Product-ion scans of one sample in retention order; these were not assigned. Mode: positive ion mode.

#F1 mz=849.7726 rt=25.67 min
{"peaks": [[832.4996,8.6],[578.4424,14.9],[577.4901,11.8],[576.4573,100.0],[575.4163,85.5],[552.4572,40.4],[551.4672,36.2],[550.4689,13.6],[549.4205,10.0]]}

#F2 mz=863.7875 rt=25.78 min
{"peaks": [[846.4623,20.3],[605.1948,5.7],[604.6494,27.5],[603.5425,37.3],[592.7172,19.9],[591.8629,8.8],[591.2000,8.4],[590.4137,100.0],[589.7050,34.5],[578.4579,65.7],[576.9299,16.6],[576.2696,6.8],[575.4448,62.2],[566.3357,47.5],[565.3976,45.4],[564.3382,71.1],[563.4623,22.9],[313.1597,9.3]]}

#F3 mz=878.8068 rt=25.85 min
{"peaks": [[861.5583,45.6],[605.4583,69.2],[604.4963,53.6],[603.4283,15.5],[580.4246,4.8],[579.4453,100.0],[578.4946,89.9],[577.4865,35.4]]}

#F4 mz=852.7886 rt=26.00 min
{"peaks": [[835.5937,4.2],[579.4805,100.0],[578.4756,70.2],[577.5047,24.7],[553.5106,23.6],[552.4979,33.4],[551.4177,10.0]]}

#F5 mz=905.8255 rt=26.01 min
{"peaks": [[888.7098,57.3],[888.1774,18.3],[870.6657,4.3],[632.7011,5.0],[631.7190,4.0],[631.1945,5.2],[608.5096,12.1],[607.5714,13.6],[606.4388,100.0],[605.4133,84.2],[604.4396,44.2],[603.2880,17.5],[602.6422,7.3],[578.6641,6.8],[577.4592,9.8]]}

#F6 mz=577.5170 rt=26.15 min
{"peaks": [[503.3817,13.0],[321.1719,14.0],[313.1756,18.1],[297.3409,4.1],[265.2019,100.0],[247.2192,30.7],[239.1066,26.3],[165.1433,6.9],[163.0690,7.8],[151.0683,9.2],[149.0888,10.4],[135.1044,10.7]]}

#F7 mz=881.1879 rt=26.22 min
{"peaks": [[863.6032,32.8],[625.4982,93.0],[607.5061,18.6],[606.2601,14.8],[605.4247,37.5],[604.5327,15.4],[603.6556,12.2],[601.8085,5.1],[600.5204,12.6],[599.4529,100.0],[598.8531,10.4],[598.3359,7.0],[583.6143,5.1],[582.7243,8.9],[581.4183,34.6],[580.4968,84.5],[579.5258,33.3],[578.5146,21.4],[577.5697,25.9],[354.2795,6.8]]}

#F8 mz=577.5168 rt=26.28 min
{"peaks": [[503.4280,13.1],[321.2332,15.4],[313.1714,19.6],[265.1666,100.0],[247.1755,29.3],[239.0594,29.6],[221.1437,4.4],[191.1023,4.2],[165.1405,7.4],[163.0759,7.1],[151.0984,9.7],[149.0953,11.5],[135.0925,15.2]]}

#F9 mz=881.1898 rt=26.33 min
{"peaks": [[863.5835,14.8],[625.4241,100.0],[607.9358,4.4],[607.3639,25.7],[606.5364,41.5],[605.4100,9.4],[604.7676,4.0],[603.5209,19.8],[599.4439,71.9],[597.4086,12.8],[583.4515,6.1],[582.3244,8.5],[581.5806,16.8],[580.5342,70.6],[579.3820,49.3],[578.4881,16.6],[577.4601,32.0],[544.5497,4.2],[344.0509,4.0]]}

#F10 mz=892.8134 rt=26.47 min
{"peaks": [[876.0911,22.0],[875.3879,10.2],[633.8182,4.8],[619.3622,55.3],[618.4973,36.7],[617.5338,43.7],[609.2728,4.6],[605.5429,20.6],[604.3909,28.7],[593.7173,53.2],[592.5278,100.0],[591.5091,56.2],[590.5037,11.3],[589.6772,10.0],[579.7732,15.9],[579.2265,13.1],[578.4328,71.2],[577.5926,14.0]]}

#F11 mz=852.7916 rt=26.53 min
{"peaks": [[835.7269,15.9],[579.5142,100.0],[578.4627,80.3],[577.5474,21.2],[553.5250,22.7],[552.4112,44.5],[551.4910,13.3],[550.4151,5.1]]}

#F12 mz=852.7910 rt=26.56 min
{"peaks": [[595.8940,4.6],[579.4374,100.0],[578.4615,83.5],[577.4072,16.4],[553.5733,59.1],[552.5664,22.0],[551.9517,4.5],[551.4367,12.0],[227.2160,7.9]]}

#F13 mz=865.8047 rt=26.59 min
{"peaks": [[848.6622,4.1],[819.1788,13.1],[809.3905,5.8],[697.2383,18.7],[592.6707,100.0],[591.4969,13.6],[587.5605,14.3],[583.3871,4.6],[578.4790,17.7],[566.5470,40.0],[565.7440,8.9]]}

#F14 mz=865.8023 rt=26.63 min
{"peaks": [[606.5411,20.2],[592.4682,100.0],[591.7521,59.9],[580.6213,10.9],[578.5722,50.4],[565.6661,27.6],[563.5760,18.4],[549.1938,34.7],[527.5411,13.4],[510.0233,25.5],[433.0052,10.2],[409.0968,11.3],[289.3003,66.7],[239.1404,4.6]]}

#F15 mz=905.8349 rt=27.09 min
{"peaks": [[888.6165,28.4],[887.7099,5.7],[632.4632,43.8],[631.4708,26.4],[608.5136,9.0],[607.5032,7.9],[606.4785,100.0],[605.5080,74.1],[604.4880,52.5],[603.4952,41.5],[578.4860,29.5],[577.4666,27.8],[576.4255,10.4],[575.4779,8.9]]}

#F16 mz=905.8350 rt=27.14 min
{"peaks": [[888.6149,25.5],[632.4901,40.8],[631.4844,24.1],[608.5227,9.4],[607.5363,7.3],[606.4999,100.0],[605.4981,65.5],[604.5554,58.8],[603.5026,39.5],[578.5024,29.2],[577.5372,25.2],[576.5045,9.2],[575.4874,6.9]]}

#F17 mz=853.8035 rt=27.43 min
{"peaks": [[580.4218,100.0],[579.4381,48.8],[552.5275,49.5],[551.4860,32.7]]}

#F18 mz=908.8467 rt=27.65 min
{"peaks": [[891.0425,12.0],[808.7667,12.6],[627.6724,15.6],[626.6519,100.0],[624.5419,25.8],[603.2728,6.9],[600.2728,4.7]]}

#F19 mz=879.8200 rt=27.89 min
{"peaks": [[862.6968,38.6],[862.0396,5.5],[625.0415,5.5],[623.5483,90.5],[618.9567,5.1],[615.4117,5.9],[606.8688,19.5],[606.3251,81.8],[605.4535,50.6],[601.4880,5.8],[599.4370,58.1],[597.4759,98.7],[580.9505,4.0],[580.3901,100.0],[579.4850,29.5],[578.5302,94.8],[577.5443,93.5],[551.6780,5.3],[543.9510,7.1],[541.4183,5.1],[509.5884,5.2],[505.2540,12.4],[389.3155,8.3],[359.1355,8.9],[299.3286,4.8],[283.3280,5.8]]}

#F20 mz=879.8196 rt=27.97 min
{"peaks": [[767.4067,16.2],[725.5054,11.7],[623.6255,55.4],[599.3582,100.0],[597.3873,67.9],[577.4069,15.6],[575.4545,5.9],[552.1911,17.7],[551.2728,4.1],[483.3168,15.2],[449.0174,29.2],[241.1818,4.3],[239.1818,4.1]]}

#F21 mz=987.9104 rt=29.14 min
{"peaks": [[970.6810,100.0],[690.6209,9.1],[688.6543,25.0],[687.5590,14.7],[686.5949,5.1],[604.5212,9.8],[603.5905,5.5],[602.5332,5.9],[601.4238,4.0]]}

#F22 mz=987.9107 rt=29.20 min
{"peaks": [[971.2054,5.6],[970.6168,100.0],[952.7404,13.1],[690.6461,16.8],[689.5690,4.8],[688.5553,47.1],[687.6153,21.4],[660.6108,4.8],[632.7780,6.2],[631.5334,5.0],[604.4969,19.8],[603.4772,9.8],[602.5884,11.3],[601.4870,6.1]]}

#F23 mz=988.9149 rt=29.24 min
{"peaks": [[971.6567,100.0],[704.6381,4.1],[691.6379,5.0],[690.4767,5.3],[689.5886,16.5],[688.6127,13.0],[605.5395,4.6],[604.5845,9.6],[603.5427,6.5],[602.5719,7.0]]}

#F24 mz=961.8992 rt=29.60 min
{"peaks": [[944.6121,44.9],[943.8088,4.0],[688.5403,70.1],[687.6225,40.6],[664.5920,30.6],[663.6296,26.7],[662.5474,100.0],[661.5793,64.7],[660.5244,16.6],[659.4447,10.0],[634.6127,14.4],[633.5552,9.4],[632.4880,16.4],[631.5126,10.1],[606.4688,11.9],[605.4706,6.6],[604.4586,43.7],[603.4533,39.6],[578.4758,36.0],[577.4041,28.9],[576.4086,26.0],[575.4056,26.4]]}

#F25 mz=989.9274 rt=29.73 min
{"peaks": [[972.6732,100.0],[971.5985,4.6],[954.9114,28.3],[904.4101,5.9],[719.5906,4.2],[718.8218,9.8],[705.5899,9.1],[692.7758,10.5],[692.1818,10.1],[691.5362,20.6],[690.6117,70.1],[689.5427,88.6],[688.6446,44.6],[685.7696,4.1],[663.0242,18.7],[649.6376,9.9],[634.5527,9.5],[621.4005,24.1],[606.4451,17.0],[605.5432,9.2],[604.5615,49.8],[603.6033,53.6],[602.6592,38.8]]}

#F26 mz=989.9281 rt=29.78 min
{"peaks": [[972.8097,100.0],[954.7452,18.8],[716.5679,10.3],[705.7678,6.7],[692.9553,8.9],[692.3931,30.3],[691.6232,28.1],[690.5978,76.7],[689.6235,40.2],[688.6339,27.2],[687.4543,20.8],[685.7717,4.9],[661.7717,7.1],[660.5939,7.4],[649.4538,10.5],[634.5892,7.5],[621.5799,17.7],[606.5583,18.4],[605.5630,42.0],[604.5142,57.1],[603.6736,49.6],[602.6302,39.6],[601.6834,8.4],[575.4189,5.0],[453.3184,4.1],[425.2237,5.1]]}

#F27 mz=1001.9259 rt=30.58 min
{"peaks": [[984.7308,100.0],[983.7827,4.3],[966.7488,20.0],[728.6658,5.1],[704.6184,55.2],[703.5871,24.7],[702.5431,74.5],[701.4539,29.0],[688.6579,7.7],[674.6384,14.2],[673.8221,5.1],[630.5671,10.9],[629.7294,6.1],[616.6890,10.8],[604.4813,7.0],[602.5659,67.1],[601.4811,42.0],[576.5339,4.3],[574.3809,4.3]]}

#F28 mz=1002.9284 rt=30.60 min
{"peaks": [[985.8527,100.0],[984.9871,10.6],[934.6284,6.4],[729.9938,7.8],[705.6947,34.6],[704.6788,28.6],[703.6022,87.2],[702.9868,16.9],[702.4543,28.8],[701.5383,10.8],[686.8089,5.2],[675.6853,14.2],[631.8441,6.3],[631.2147,16.3],[630.6411,6.7],[604.3955,15.3],[603.6041,25.9],[602.5187,39.9],[601.5938,11.9],[577.5927,5.2],[440.1317,5.7],[439.2917,13.8]]}

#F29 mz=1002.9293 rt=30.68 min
{"peaks": [[985.6917,100.0],[984.4400,7.1],[967.6346,9.8],[705.4561,37.6],[704.6751,18.9],[703.5770,50.6],[702.6871,51.1],[688.5800,8.1],[687.6263,8.1],[674.6790,10.4],[617.3467,5.5],[605.5496,8.4],[604.4625,6.8],[603.5340,36.6],[602.5253,43.9],[601.6272,14.5],[339.1410,5.3]]}

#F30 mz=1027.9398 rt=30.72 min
{"peaks": [[1010.9175,100.0],[992.7209,14.9],[897.2710,13.1],[730.3620,12.0],[729.0875,11.1],[727.2338,6.7],[601.5831,19.7],[600.3224,6.9],[599.6760,17.8]]}

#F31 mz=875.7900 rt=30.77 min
{"peaks": [[858.5999,100.0],[857.8529,30.2],[840.6984,16.7],[604.6094,6.0],[603.5494,4.4],[602.4650,90.0],[601.4481,59.3],[578.4553,48.0],[577.5023,33.3],[576.4570,66.8],[575.4564,44.0]]}

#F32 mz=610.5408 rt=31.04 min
{"peaks": [[593.3642,32.3],[592.5157,7.0],[575.3474,73.8],[542.8229,12.5],[371.0212,5.4],[355.0753,100.0],[339.1942,11.1],[337.1975,32.1],[313.1608,61.8],[311.2346,7.5],[280.9773,8.4],[267.0859,5.2],[221.2233,4.2]]}

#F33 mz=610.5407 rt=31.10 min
{"peaks": [[592.9784,25.3],[575.3948,77.0],[542.7749,15.3],[541.8800,5.8],[371.0123,5.4],[354.9613,100.0],[339.2293,8.3],[337.3363,36.4],[313.2114,71.9],[281.1401,7.7],[267.0856,6.7],[221.2091,7.7]]}

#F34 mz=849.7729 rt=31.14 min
{"peaks": [[832.4814,12.6],[578.4400,26.2],[577.4007,15.9],[576.4105,100.0],[575.4362,52.9],[552.5284,32.6],[551.4684,17.3],[550.4032,24.1],[549.4434,17.2]]}

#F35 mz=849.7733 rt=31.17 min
{"peaks": [[832.4631,14.3],[604.4675,6.8],[578.5203,20.5],[577.5063,15.7],[576.4392,100.0],[575.4715,62.9],[552.4452,35.3],[551.4659,25.3],[550.4023,28.9],[549.3995,11.0]]}

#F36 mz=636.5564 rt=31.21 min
{"peaks": [[619.3633,81.1],[618.4126,8.3],[601.4149,100.0],[568.8156,18.0],[339.2986,24.0],[337.2994,20.5]]}

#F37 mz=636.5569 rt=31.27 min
{"peaks": [[619.4642,73.5],[618.4636,5.0],[601.5357,100.0],[568.9449,9.5],[365.2610,4.4],[339.1890,23.8],[337.1859,22.0]]}

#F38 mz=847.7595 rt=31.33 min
{"peaks": [[830.5280,81.6],[812.6539,17.1],[602.4713,35.1],[601.5767,13.5],[578.5049,7.7],[577.5592,7.3],[576.4094,78.4],[575.4156,35.6],[574.4208,100.0],[573.4181,42.2],[552.4214,5.3],[550.3947,47.2],[549.4510,21.2],[548.4595,27.7],[547.4488,12.1]]}

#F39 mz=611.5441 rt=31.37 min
{"peaks": [[594.1995,5.4],[576.5045,36.7],[542.8571,5.0],[371.9485,8.1],[370.9136,6.1],[355.9867,100.0],[354.9937,64.8],[338.3470,7.0],[337.3592,8.2],[314.3659,18.4],[313.3286,14.1],[281.0295,7.3]]}

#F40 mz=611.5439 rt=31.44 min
{"peaks": [[593.8807,8.9],[577.7468,8.5],[576.4346,25.1],[450.4370,5.7],[356.9491,4.4],[356.0118,100.0],[355.1241,53.1],[338.3327,13.0],[314.2831,14.9],[313.2234,14.1],[282.0374,4.0],[281.1854,4.4],[267.9766,7.6],[267.0507,4.6],[263.2647,4.1],[221.2500,4.7]]}

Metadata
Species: Mus musculus
Mass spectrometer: LTQ-FT Thermo Scientific
Study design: Lipid droplets were isolated from hepatocytes of mice that were fed normal chow, fasted, or fed a high-fat diet. Lipidomic profiles of triacylglycerols and phospholipids were compared to see how nutritional stress changes the lipid droplet lipidome.
Sample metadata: method: phospholipid positive mode LC-MS, FT-ICR; genotype: wild type; material: hepatocyte lipid droplets; treatment: fasted, normal chow diet
Data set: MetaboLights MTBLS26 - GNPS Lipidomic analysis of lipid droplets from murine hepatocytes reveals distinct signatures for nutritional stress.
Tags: murine
